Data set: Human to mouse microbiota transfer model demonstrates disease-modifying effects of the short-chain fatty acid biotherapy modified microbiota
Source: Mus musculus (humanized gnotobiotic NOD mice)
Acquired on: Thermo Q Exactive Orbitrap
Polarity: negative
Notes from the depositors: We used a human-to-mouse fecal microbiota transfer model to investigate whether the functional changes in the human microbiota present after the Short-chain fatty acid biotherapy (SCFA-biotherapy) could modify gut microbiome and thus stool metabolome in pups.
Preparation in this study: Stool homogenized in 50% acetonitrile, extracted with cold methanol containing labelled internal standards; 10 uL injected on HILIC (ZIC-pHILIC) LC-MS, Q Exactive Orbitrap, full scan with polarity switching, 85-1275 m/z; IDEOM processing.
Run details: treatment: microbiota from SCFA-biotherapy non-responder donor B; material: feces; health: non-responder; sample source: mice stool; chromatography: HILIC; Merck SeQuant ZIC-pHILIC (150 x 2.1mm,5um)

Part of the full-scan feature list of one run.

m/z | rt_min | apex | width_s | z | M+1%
227.0040 | 10.95 | 1.7e6 | 11 | - | -
323.0771 | 10.95 | 1.6e6 | 18 | 1 | 26
397.1604 | 10.95 | 1.6e6 | 31 | 1 | 32
131.0347 | 10.95 | 1.6e6 | 20 | - | -
182.0455 | 10.95 | 1.5e6 | 36 | - | -
108.0502 | 10.95 | 9.4e5 | 6 | - | -
276.0973 | 10.95 | 7.6e5 | 8 | - | -
329.0473 | 10.95 | 6.1e5 | 7 | - | -
298.1047 | 10.95 | 4.7e5 | 5 | - | -
146.0457 | 10.97 | 1.8e6 | 28 | - | -
365.0987 | 10.97 | 1.6e6 | 11 | - | -
248.1131 | 10.97 | 1.1e6 | 10 | - | -
369.1413 | 10.97 | 5.9e5 | 9 | - | -
280.2360 | 10.97 | 5.9e5 | 62 | - | -
131.0905 | 10.97 | 5.5e5 | 15 | - | -
358.1499 | 10.97 | 5.3e5 | 12 | - | -
291.1082 | 10.97 | 4.6e5 | 10 | - | -
364.1242 | 10.97 | 3.8e5 | 52 | - | -
162.0637 | 10.97 | 3.6e5 | 8 | - | -
163.0398 | 10.98 | 6.0e5 | 11 | - | -
177.0665 | 10.98 | 5.1e5 | 17 | - | -
215.1027 | 10.98 | 4.5e5 | 6 | - | -
230.0217 | 10.98 | 3.9e5 | 5 | - | -
147.0661 | 10.98 | 3.4e5 | 25 | - | -
254.1031 | 11.00 | 1.1e6 | 26 | - | -
396.1284 | 11.00 | 4.5e5 | 25 | - | -
311.0762 | 11.00 | 3.7e5 | 14 | - | -
241.1201 | 11.00 | 3.4e5 | 5 | - | -
114.9361 | 11.00 | 3.2e5 | 67 | - | -
175.0245 | 11.01 | 1.2e6 | 14 | - | -
181.0869 | 11.01 | 8.2e5 | 11 | - | -
326.0872 | 11.01 | 4.9e5 | 8 | - | -
343.1025 | 11.01 | 4.9e5 | 25 | - | -
513.1378 | 11.01 | 4.7e5 | 16 | - | -
190.0508 | 11.01 | 4.4e5 | 81 | - | -
316.1031 | 11.01 | 4.4e5 | 27 | - | -
281.0659 | 11.01 | 3.8e5 | 16 | - | -
333.0802 | 11.01 | 3.7e5 | 18 | - | -
335.0434 | 11.03 | 3.9e5 | 14 | - | -
137.1043 | 11.04 | 2.1e6 | 18 | - | -
176.0562 | 11.04 | 1.6e6 | 61 | - | -
256.0938 | 11.04 | 1.4e6 | 32 | - | -
307.1039 | 11.04 | 1.3e6 | 66 | - | -
283.0932 | 11.04 | 1.2e6 | 7 | - | -
120.0502 | 11.04 | 9.5e5 | 15 | - | -
148.0626 | 11.04 | 5.2e5 | 13 | - | -
216.0508 | 11.04 | 3.7e5 | 12 | - | -
354.0829 | 11.04 | 3.4e5 | 22 | - | -
325.1399 | 11.04 | 3.2e5 | 17 | - | -
144.0300 | 11.06 | 9.3e5 | 18 | - | -
515.1533 | 11.06 | 5.2e5 | 15 | - | -
276.0728 | 11.07 | 8.7e5 | 19 | - | -
204.0592 | 11.07 | 8.6e5 | 15 | - | -
196.0611 | 11.07 | 7.0e5 | 24 | - | -
339.1180 | 11.07 | 6.2e5 | 19 | - | -
376.1235 | 11.07 | 4.1e5 | 19 | - | -
195.0329 | 11.07 | 4.0e5 | 13 | - | -
251.0227 | 11.09 | 6.5e5 | 15 | - | -
360.1415 | 11.09 | 6.1e5 | 17 | - | -
281.1059 | 11.09 | 5.8e5 | 11 | - | -
137.0243 | 11.09 | 4.3e5 | 15 | - | -
138.0195 | 11.09 | 4.3e5 | 9 | - | -
330.1180 | 11.09 | 3.3e5 | 66 | - | -
344.1652 | 11.09 | 3.3e5 | 21 | - | -
267.0964 | 11.10 | 1.1e6 | 24 | - | -
285.0611 | 11.10 | 7.6e5 | 33 | - | -
241.0826 | 11.10 | 6.3e5 | 19 | - | -
234.0517 | 11.10 | 5.3e5 | 16 | - | -
297.1092 | 11.10 | 4.3e5 | 21 | - | -
413.1073 | 11.10 | 3.9e5 | 60 | - | -
388.1229 | 11.10 | 3.3e5 | 21 | - | -
283.1298 | 11.10 | 3.3e5 | 15 | - | -
154.0511 | 11.12 | 1.1e6 | 28 | - | -
245.1025 | 11.12 | 5.0e5 | 28 | - | -
217.0819 | 11.12 | 4.1e5 | 24 | - | -
323.1230 | 11.12 | 3.7e5 | 32 | - | -
282.2517 | 11.12 | 3.2e5 | 64 | - | -
453.1523 | 11.12 | 3.1e5 | 10 | - | -
304.1034 | 11.13 | 2.1e6 | 45 | - | -
260.0768 | 11.13 | 1.5e6 | 32 | - | -
225.0375 | 11.13 | 6.2e5 | 13 | - | -
240.0963 | 11.13 | 3.8e5 | 5 | - | -
227.1033 | 11.13 | 3.6e5 | 18 | - | -
221.0122 | 11.13 | 3.5e5 | 16 | - | -
257.1023 | 11.13 | 3.4e5 | 86 | - | -
182.0569 | 11.15 | 2.1e6 | 24 | - | -
332.0774 | 11.15 | 1.8e6 | 17 | - | -
273.0612 | 11.15 | 1.8e6 | 37 | - | -
218.0663 | 11.15 | 1.2e6 | 31 | - | -
261.1341 | 11.15 | 7.6e5 | 13 | - | -
277.1284 | 11.15 | 7.1e5 | 19 | - | -
261.0850 | 11.15 | 3.7e5 | 11 | - | -
296.0763 | 11.15 | 3.2e5 | 24 | - | -
158.0402 | 11.15 | 3.1e5 | 12 | - | -
239.1035 | 11.16 | 2.6e6 | 15 | 1 | 10
179.0822 | 11.16 | 1.5e6 | 15 | - | -
245.1137 | 11.16 | 1.1e6 | 34 | - | -
137.0354 | 11.16 | 1.1e6 | 24 | - | -
431.1184 | 11.16 | 8.0e5 | 35 | - | -
231.1234 | 11.16 | 3.7e5 | 13 | - | -
219.0509 | 11.18 | 1.4e6 | 27 | - | -
191.0824 | 11.18 | 1.3e6 | 16 | - | -
197.0929 | 11.18 | 1.0e6 | 23 | - | -
123.0557 | 11.18 | 8.1e5 | 12 | - | -
295.1293 | 11.18 | 5.1e5 | 19 | - | -
134.0473 | 11.18 | 3.1e5 | 7 | - | -
284.0443 | 11.20 | 1.4e6 | 15 | - | -
427.1386 | 11.20 | 5.7e5 | 15 | - | -
184.0249 | 11.20 | 4.7e5 | 16 | - | -
227.0922 | 11.20 | 3.4e5 | 10 | - | -
116.0715 | 11.21 | 2.0e6 | 16 | - | -
89.0241 | 11.21 | 1.8e6 | 20 | - | -
296.0992 | 11.21 | 7.6e5 | 11 | - | -
325.0969 | 11.21 | 5.6e5 | 15 | - | -
189.0332 | 11.21 | 5.4e5 | 17 | - | -
338.1096 | 11.21 | 5.3e5 | 15 | - | -
243.0868 | 11.21 | 3.2e5 | 45 | - | -
152.0353 | 11.21 | 3.1e5 | 14 | - | -
167.0018 | 11.23 | 1.2e6 | 15 | - | -
141.0028 | 11.23 | 3.8e5 | 10 | - | -
172.0250 | 11.23 | 3.7e5 | 17 | - | -
171.0773 | 11.23 | 3.6e5 | 18 | - | -
215.0666 | 11.23 | 3.4e5 | 27 | - | -
243.0612 | 11.23 | 3.3e5 | 13 | - | -
243.0712 | 11.23 | 3.1e5 | 9 | - | -
319.0604 | 11.24 | 1.4e6 | 15 | - | -
161.0817 | 11.24 | 4.4e5 | 14 | - | -
315.0705 | 11.24 | 4.2e5 | 22 | - | -
219.0983 | 11.24 | 3.3e5 | 38 | - | -
421.1347 | 11.26 | 2.4e6 | 31 | 1 | 20
157.0505 | 11.26 | 2.4e6 | 32 | - | -
165.0766 | 11.26 | 2.0e6 | 15 | - | -
159.0490 | 11.26 | 1.7e6 | 20 | - | -
197.0124 | 11.26 | 1.2e6 | 17 | - | -
291.0719 | 11.26 | 1.0e6 | 20 | - | -
446.1773 | 11.26 | 9.9e5 | 18 | 1 | 31
327.0704 | 11.26 | 4.7e5 | 57 | - | -
217.1190 | 11.26 | 4.6e5 | 15 | - | -
578.2192 | 11.27 | 6.7e5 | 17 | - | -
253.0720 | 11.27 | 6.6e5 | 47 | - | -
159.0374 | 11.27 | 5.6e5 | 15 | - | -
411.1350 | 11.27 | 5.6e5 | 16 | - | -
391.1228 | 11.27 | 4.8e5 | 28 | - | -
401.0745 | 11.27 | 4.1e5 | 15 | - | -
326.1231 | 11.27 | 3.5e5 | 17 | - | -
158.0821 | 11.27 | 3.1e5 | 58 | - | -
269.1142 | 11.29 | 1.6e6 | 26 | - | -
468.1489 | 11.29 | 4.1e5 | 21 | - | -
136.0402 | 11.29 | 3.9e5 | 24 | - | -
156.0777 | 11.29 | 3.1e5 | 14 | - | -
198.0892 | 11.29 | 3.0e5 | 11 | - | -
189.0879 | 11.30 | 1.1e6 | 21 | - | -
188.0562 | 11.30 | 8.5e5 | 21 | - | -
346.1131 | 11.30 | 6.0e5 | 24 | - | -
319.0818 | 11.32 | 2.3e6 | 18 | - | -
210.0769 | 11.32 | 1.6e6 | 14 | - | -
89.0241 | 11.32 | 1.2e6 | 12 | - | -
428.1417 | 11.32 | 7.1e5 | 26 | - | -
180.0277 | 11.32 | 6.8e5 | 21 | - | -
176.0020 | 11.32 | 6.0e5 | 15 | - | -
108.0453 | 11.32 | 3.8e5 | 37 | - | -
339.0714 | 11.32 | 3.6e5 | 27 | - | -
181.0174 | 11.32 | 3.5e5 | 13 | - | -
272.1131 | 11.32 | 3.3e5 | 55 | - | -
242.0274 | 11.32 | 3.1e5 | 11 | - | -
355.1016 | 11.33 | 8.4e5 | 30 | - | -
153.0190 | 11.33 | 5.9e5 | 15 | - | -
281.1133 | 11.33 | 4.3e5 | 30 | - | -
487.3042 | 11.33 | 4.1e5 | 24 | - | -
340.1027 | 11.33 | 3.5e5 | 25 | - | -
449.1289 | 11.35 | 9.8e5 | 37 | - | -
281.0884 | 11.35 | 7.6e5 | 42 | - | -
168.0664 | 11.35 | 5.0e5 | 20 | - | -
385.0809 | 11.35 | 4.7e5 | 11 | - | -
347.0951 | 11.35 | 4.0e5 | 43 | - | -
355.1499 | 11.35 | 3.6e5 | 33 | - | -
150.0558 | 11.36 | 5.9e5 | 14 | - | -
366.1381 | 11.36 | 3.9e5 | 21 | - | -
193.0174 | 11.36 | 3.5e5 | 13 | - | -
154.0571 | 11.36 | 3.4e5 | 16 | - | -
201.0515 | 11.38 | 2.8e6 | 15 | 1 | 11
365.1344 | 11.38 | 9.0e5 | 18 | - | -
262.0720 | 11.38 | 8.0e5 | 17 | - | -
255.0871 | 11.38 | 7.3e5 | 38 | - | -
329.2189 | 11.38 | 4.7e5 | 21 | - | -
300.1207 | 11.39 | 1.8e6 | 34 | 1 | 15
259.1660 | 11.39 | 6.7e5 | 16 | - | -
399.1763 | 11.39 | 5.6e5 | 24 | - | -
156.0493 | 11.39 | 4.4e5 | 19 | - | -
294.0595 | 11.39 | 4.4e5 | 16 | - | -
510.1815 | 11.39 | 3.7e5 | 25 | - | -
408.1154 | 11.41 | 2.1e6 | 17 | - | -
171.0661 | 11.41 | 4.1e5 | 31 | - | -
172.0978 | 11.41 | 3.3e5 | 28 | - | -
278.1241 | 11.42 | 1.3e6 | 35 | - | -
193.0344 | 11.42 | 5.2e5 | 16 | - | -
372.1283 | 11.42 | 5.2e5 | 59 | - | -
293.1074 | 11.42 | 3.7e5 | 12 | - | -
111.0198 | 11.44 | 6.8e5 | 16 | - | -
87.0087 | 11.44 | 4.5e5 | 70 | - | -
